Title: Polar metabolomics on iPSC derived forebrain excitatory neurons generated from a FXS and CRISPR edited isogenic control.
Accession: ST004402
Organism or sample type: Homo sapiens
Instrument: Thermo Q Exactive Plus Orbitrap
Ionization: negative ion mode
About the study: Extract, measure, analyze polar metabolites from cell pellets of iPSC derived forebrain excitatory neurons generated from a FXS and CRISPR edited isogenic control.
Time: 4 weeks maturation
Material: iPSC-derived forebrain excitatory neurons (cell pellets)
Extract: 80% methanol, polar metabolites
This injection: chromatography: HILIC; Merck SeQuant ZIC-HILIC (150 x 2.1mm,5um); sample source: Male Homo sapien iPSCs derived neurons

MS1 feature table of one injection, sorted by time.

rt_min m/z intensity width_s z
1.90 577.448 5.2e4 9 -
1.91 562.521 2.3e5 8 -
1.91 535.521 2.3e5 10 1
1.91 270.252 8.1e4 11 -
1.91 309.153 6.6e4 9 -
1.91 565.447 6.4e4 9 -
1.91 411.240 6.2e4 17 -
1.91 441.252 5.8e4 13 -
1.91 597.338 5.6e4 9 -
1.91 559.437 5.3e4 6 -
1.91 395.317 5.3e4 4 -
1.91 381.301 4.9e4 6 -
1.91 540.271 4.9e4 7 -
1.91 319.228 4.2e4 7 -
1.91 547.437 4.1e4 7 -
1.91 508.373 3.9e4 7 -
1.91 469.283 3.7e4 9 -
1.91 453.286 3.3e4 10 -
1.93 534.490 2.0e5 7 1
1.93 473.400 1.2e5 10 -
1.93 550.521 1.1e5 10 1
1.93 339.291 1.1e5 6 -
1.93 740.524 1.0e5 10 -
1.93 524.277 9.8e4 19 -
1.93 70.816 9.2e4 7 -
1.93 323.169 7.1e4 7 -
1.93 309.280 5.8e4 14 -
1.93 341.180 5.3e4 11 -
1.93 327.164 5.3e4 9 -
1.93 409.260 5.0e4 10 -
1.93 423.311 4.7e4 4 -
1.93 306.111 4.4e4 7 -
1.93 409.296 4.2e4 10 -
1.93 563.553 1.7e5 11 1
1.93 321.220 1.6e5 10 -
1.93 314.247 1.6e5 7 -
1.93 508.473 1.5e5 6 1
1.93 697.292 1.3e5 8 1
1.93 223.028 1.3e5 12 -
1.93 572.482 1.1e5 11 -
1.93 285.223 9.9e4 9 -
1.93 279.127 9.8e4 9 -
1.93 327.254 9.4e4 7 -
1.93 563.432 6.3e4 7 -
1.93 333.280 6.3e4 21 -
1.93 545.458 5.0e4 7 -
1.93 397.333 4.4e4 6 -
1.95 279.233 2.4e5 16 -
1.95 790.523 2.1e5 9 1
1.95 844.571 2.0e5 14 -
1.95 286.215 1.9e5 7 -
1.95 871.591 1.8e5 13 -
1.95 522.490 1.5e5 7 1
1.95 331.264 1.3e5 22 -
1.95 297.280 1.1e5 7 -
1.95 325.311 1.1e5 10 -
1.95 336.327 1.1e5 9 -
1.95 299.223 9.5e4 10 -
1.95 563.525 7.8e4 9 -
1.95 249.078 7.6e4 9 -
1.95 225.222 6.4e4 7 -
1.95 381.265 6.3e4 13 -
1.95 307.264 6.1e4 10 -
1.95 283.216 5.5e4 4 -
1.95 295.137 4.7e4 7 -
1.95 646.615 1.4e5 10 1
1.95 388.156 1.0e5 13 -
1.95 399.158 6.8e4 9 -
1.95 353.270 5.9e4 7 -
1.95 423.276 5.6e4 7 -
1.95 231.100 5.4e4 4 -
1.95 383.280 4.7e4 13 -
1.95 644.599 4.6e4 9 -
1.95 497.168 4.6e4 7 -
1.95 329.249 4.0e4 13 -
1.95 439.307 3.5e4 10 -
1.95 508.282 3.4e4 9 -
1.97 868.573 1.9e5 11 1
1.97 307.204 1.5e5 9 -
1.97 744.556 1.4e5 16 -
1.97 816.541 1.1e5 13 -
1.97 267.233 1.0e5 13 -
1.97 419.257 6.7e4 29 -
1.97 367.286 6.1e4 10 -
1.97 251.096 6.1e4 6 -
1.97 309.207 5.6e4 7 -
1.97 365.233 4.9e4 4 -
1.98 313.238 1.5e5 17 -
1.98 270.216 1.4e5 10 -
1.98 225.186 1.3e5 11 -
1.98 287.106 1.1e5 7 -
1.98 699.497 7.4e4 15 -
1.98 355.249 5.4e4 11 -
1.98 425.291 5.4e4 11 -
1.98 339.254 5.1e4 11 -
1.98 397.260 4.5e4 11 -
1.98 627.532 3.9e4 11 -
2.00 716.525 2.4e5 14 -
2.00 645.451 1.8e5 12 -
2.00 848.603 1.8e5 30 -
